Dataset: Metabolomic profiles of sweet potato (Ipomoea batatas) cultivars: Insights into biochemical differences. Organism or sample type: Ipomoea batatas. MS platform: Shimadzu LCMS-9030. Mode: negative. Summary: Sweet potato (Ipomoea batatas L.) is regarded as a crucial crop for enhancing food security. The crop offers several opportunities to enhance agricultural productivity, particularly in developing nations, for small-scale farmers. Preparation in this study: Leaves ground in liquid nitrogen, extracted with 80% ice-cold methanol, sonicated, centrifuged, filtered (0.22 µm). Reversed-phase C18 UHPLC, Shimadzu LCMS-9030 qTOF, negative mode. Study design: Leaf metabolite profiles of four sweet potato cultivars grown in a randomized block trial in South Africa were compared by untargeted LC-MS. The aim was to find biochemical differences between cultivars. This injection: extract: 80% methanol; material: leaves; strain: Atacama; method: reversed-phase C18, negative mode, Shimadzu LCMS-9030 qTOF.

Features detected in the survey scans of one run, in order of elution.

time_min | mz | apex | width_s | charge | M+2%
6.29 | 712.4965 | 1.5e3 | 1 | - | -
6.29 | 723.5347 | 1.4e3 | 2 | - | -
6.29 | 711.8260 | 1.1e3 | 1 | - | -
6.29 | 539.2543 | 1.1e3 | 8 | - | -
6.30 | 697.3665 | 3.6e3 | 3 | 1 | -
6.30 | 558.3011 | 2.2e3 | 4 | 1 | -
6.30 | 703.2260 | 2.0e3 | 4 | 1 | 44
6.30 | 712.4292 | 1.5e3 | 3 | - | -
6.30 | 714.2477 | 2.2e3 | 5 | 1 | -
6.30 | 547.2696 | 1.7e3 | 3 | 1 | 58
6.30 | 712.4443 | 1.0e3 | 2 | - | -
6.31 | 635.2286 | 4.1e3 | 3 | - | -
6.31 | 637.2270 | 1.8e3 | 4 | - | -
6.31 | 575.6796 | 1.5e3 | 2 | - | -
6.31 | 765.2548 | 1.1e3 | 10 | - | -
6.31 | 716.2582 | 1.1e3 | 2 | - | -
6.31 | 583.1711 | 1.2e3 | 7 | - | -
6.31 | 781.2318 | 1.2e3 | 4 | - | -
6.31 | 576.8515 | 1.1e3 | 1 | - | -
6.31 | 573.2425 | 1.6e3 | 3 | - | -
6.32 | 575.1646 | 2.1e3 | 4 | - | -
6.32 | 576.4212 | 1.2e3 | 2 | - | -
6.32 | 764.2499 | 1.2e3 | 10 | - | -
6.32 | 723.5088 | 1.1e3 | 9 | - | -
6.32 | 579.9128 | 3.0e3 | 2 | - | -
6.32 | 574.7462 | 1.3e3 | 2 | - | -
6.32 | 719.2017 | 1.1e3 | 3 | - | -
6.32 | 802.2248 | 1.1e3 | 9 | - | -
6.33 | 576.4542 | 1.2e3 | 3 | - | -
6.33 | 838.2013 | 1.0e3 | 8 | - | -
6.33 | 576.2273 | 1.0e3 | 2 | - | -
6.33 | 836.2023 | 9.9e2 | 8 | - | -
6.33 | 578.7608 | 3.9e3 | 13 | - | -
6.33 | 576.8627 | 1.6e3 | 2 | - | -
6.33 | 575.7009 | 1.4e3 | 4 | - | -
6.33 | 582.0068 | 1.1e3 | 13 | - | -
6.33 | 579.3928 | 3.9e3 | 3 | - | -
6.33 | 578.5888 | 3.8e3 | 12 | - | -
6.33 | 576.2614 | 2.4e3 | 3 | - | -
6.33 | 576.1710 | 2.4e3 | 2 | - | -
6.33 | 593.1889 | 2.1e3 | 2 | - | -
6.33 | 718.1972 | 1.6e3 | 11 | - | -
6.33 | 575.0158 | 1.6e3 | 2 | - | -
6.33 | 579.7056 | 1.6e3 | 15 | - | -
6.33 | 800.2265 | 1.5e3 | 9 | 1 | -
6.33 | 574.4225 | 1.3e3 | 4 | 1 | -
6.33 | 593.7796 | 1.0e3 | 2 | - | -
6.33 | 595.0826 | 9.7e2 | 8 | - | -
6.34 | 576.9653 | 2.5e3 | 3 | - | -
6.34 | 594.9302 | 1.5e3 | 9 | - | -
6.34 | 724.1012 | 1.3e3 | 2 | - | -
6.34 | 575.7777 | 1.2e3 | 2 | - | -
6.34 | 580.9739 | 2.9e3 | 13 | - | -
6.34 | 593.2143 | 2.2e3 | 2 | - | -
6.34 | 574.7199 | 2.0e3 | 2 | - | -
6.34 | 573.7749 | 1.6e3 | 2 | - | -
6.34 | 711.4231 | 1.4e3 | 5 | - | -
6.34 | 574.8475 | 1.3e3 | 1 | - | -
6.34 | 718.1386 | 1.2e3 | 8 | - | -
6.34 | 581.8497 | 1.1e3 | 8 | - | -
6.35 | 723.1393 | 3.4e3 | 2 | - | -
6.35 | 574.6473 | 2.0e3 | 2 | - | -
6.35 | 579.3231 | 1.5e3 | 3 | 3 | -
6.35 | 723.7388 | 1.4e3 | 6 | - | -
6.35 | 722.8751 | 1.3e3 | 2 | - | -
6.35 | 576.6058 | 1.1e3 | 1 | - | -
6.35 | 576.0854 | 1.0e3 | 3 | - | -
6.35 | 722.6229 | 1.0e3 | 2 | - | -
6.35 | 722.4371 | 3.2e3 | 6 | - | -
6.35 | 575.4830 | 1.5e3 | 2 | - | -
6.35 | 574.7570 | 1.3e3 | 3 | - | -
6.35 | 675.4375 | 1.2e3 | 4 | - | -
6.35 | 574.7892 | 1.0e3 | 3 | - | -
6.35 | 573.4873 | 9.7e2 | 2 | - | -
6.35 | 580.0301 | 3.4e3 | 13 | - | -
6.35 | 574.8925 | 2.1e3 | 3 | - | -
6.35 | 574.6577 | 1.6e3 | 2 | - | -
6.35 | 594.9902 | 1.4e3 | 6 | - | -
6.35 | 721.8545 | 1.4e3 | 5 | - | -
6.35 | 573.0497 | 1.2e3 | 2 | - | -
6.35 | 723.5309 | 1.0e3 | 3 | - | -
6.35 | 572.9780 | 9.7e2 | 3 | - | -
6.36 | 580.0966 | 3.3e3 | 6 | - | -
6.36 | 722.0316 | 2.3e3 | 5 | - | -
6.36 | 580.5116 | 2.0e3 | 15 | - | -
6.36 | 579.7714 | 2.0e3 | 11 | - | -
6.36 | 676.1914 | 1.8e3 | 10 | - | -
6.36 | 574.5261 | 1.4e3 | 2 | - | -
6.36 | 575.0735 | 1.2e3 | 3 | - | -
6.36 | 572.6933 | 1.1e3 | 2 | - | -
6.36 | 575.0469 | 1.5e3 | 2 | - | -
6.36 | 593.6860 | 1.5e3 | 4 | - | -
6.36 | 593.9784 | 1.3e3 | 4 | - | -
6.36 | 724.2692 | 1.3e3 | 5 | - | -
6.36 | 573.1362 | 1.3e3 | 2 | - | -
6.36 | 576.2938 | 1.1e3 | 3 | - | -
6.36 | 675.2286 | 1.1e3 | 2 | - | -
6.37 | 675.4514 | 2.0e3 | 4 | - | -
6.37 | 574.4971 | 1.9e3 | 2 | - | -
6.37 | 445.2603 | 1.2e3 | 7 | - | -
